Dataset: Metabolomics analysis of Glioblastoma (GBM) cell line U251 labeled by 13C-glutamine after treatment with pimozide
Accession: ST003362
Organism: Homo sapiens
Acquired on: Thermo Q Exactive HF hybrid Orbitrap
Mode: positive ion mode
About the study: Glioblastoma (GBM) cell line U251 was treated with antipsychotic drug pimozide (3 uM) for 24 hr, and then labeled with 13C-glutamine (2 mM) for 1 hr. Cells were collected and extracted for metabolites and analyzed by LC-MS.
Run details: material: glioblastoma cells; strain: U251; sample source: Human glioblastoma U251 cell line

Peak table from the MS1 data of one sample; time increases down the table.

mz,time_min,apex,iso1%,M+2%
184.096,10.02,8.0e5,-,-
298.186,10.02,3.6e5,-,-
146.154,10.02,2.7e5,-,-
415.196,10.02,2.2e5,-,-
266.159,10.02,1.9e5,-,-
483.189,10.02,1.7e5,-,-
454.264,10.02,1.6e5,-,-
302.108,10.02,3.5e5,-,-
380.227,10.02,3.2e5,-,-
209.102,10.02,2.9e5,-,-
76.993,10.02,2.2e5,-,-
426.232,10.02,1.9e5,-,-
381.223,10.02,1.8e5,-,-
477.182,10.03,6.0e5,24,-
324.201,10.03,3.5e5,-,-
410.237,10.03,2.3e5,-,-
226.128,10.03,1.7e5,-,-
131.070,10.03,1.7e5,-,-
396.222,10.03,1.7e5,-,-
203.111,10.03,2.4e5,-,-
398.237,10.03,2.0e5,-,-
414.232,10.03,2.2e5,-,-
392.227,10.03,1.9e5,-,-
231.083,10.03,4.2e5,-,-
61.028,10.04,3.9e5,-,-
548.268,10.04,1.7e5,-,-
302.195,10.04,1.5e5,-,-
419.189,10.05,2.3e5,-,-
381.223,10.05,2.0e5,-,-
320.206,10.05,1.8e5,-,-
421.254,10.06,1.7e5,-,-
361.218,10.06,1.5e5,-,-
200.998,10.06,1.6e5,-,-
285.130,10.09,2.6e5,-,-
437.249,10.09,1.6e5,-,-
130.065,10.09,2.9e5,-,-
327.141,10.10,1.9e5,-,-
375.141,10.12,1.6e5,-,-
431.162,10.12,1.5e5,-,-
401.153,10.12,2.0e5,-,-
267.120,10.12,1.9e5,-,-
271.115,10.12,5.0e5,-,-
311.146,10.12,1.8e5,-,-
126.022,10.13,4.5e5,-,-
162.030,10.13,2.5e5,-,-
396.739,10.16,1.6e5,39,-
163.027,10.17,2.8e5,-,-
232.154,10.18,5.1e5,14,-
179.040,10.18,4.3e5,-,-
125.024,10.18,3.6e5,-,-
103.006,10.18,1.5e5,-,-
203.040,10.18,5.4e5,-,-
221.050,10.18,3.9e5,-,-
101.008,10.19,9.8e5,-,-
119.019,10.19,6.0e5,14,-
192.138,10.19,3.9e5,-,-
82.537,10.19,3.4e5,-,-
419.163,10.19,2.4e5,-,-
244.066,10.19,1.8e5,-,-
183.061,10.19,4.4e5,-,-
460.193,10.19,2.6e5,-,-
145.016,10.20,1.5e5,-,-
167.048,10.20,4.2e5,-,-
225.072,10.20,2.5e5,-,-
160.045,10.21,5.9e5,-,-
174.132,10.24,1.7e5,-,-
143.019,10.26,9.5e5,-,-
82.998,10.26,2.1e5,-,-
152.128,10.28,1.5e5,-,-
157.083,10.30,5.6e5,-,-
133.133,10.33,2.6e5,-,-
287.089,10.33,7.3e5,-,-
343.115,10.34,1.8e5,-,-
283.094,10.35,1.8e5,-,-
234.159,10.35,1.6e5,-,-
301.104,10.36,2.7e5,18,-
357.130,10.36,2.5e5,-,-
360.213,10.37,2.1e5,-,-
176.074,10.45,2.2e5,-,-
434.249,10.45,2.9e5,-,-
613.316,10.56,1.8e5,87,-
302.195,10.60,2.9e5,-,-
184.169,10.61,2.4e5,-,-
423.269,10.68,1.9e5,-,-
395.274,10.68,1.7e5,-,-
222.148,10.69,1.9e5,-,-
157.170,10.71,6.1e5,-,-
270.154,10.73,1.5e5,-,-
299.088,10.78,3.1e5,15,-
136.112,10.79,2.8e5,-,-
258.169,10.80,1.9e5,-,-
132.081,10.80,1.7e5,-,-
146.060,10.81,4.7e5,-,-
243.052,10.81,3.5e5,-,-
118.065,10.81,2.8e5,-,-
144.081,10.81,2.3e5,-,-
227.079,10.81,2.3e5,-,-
159.091,10.81,6.2e5,-,-
409.186,10.81,2.9e5,25,-
130.065,10.81,2.0e5,-,-
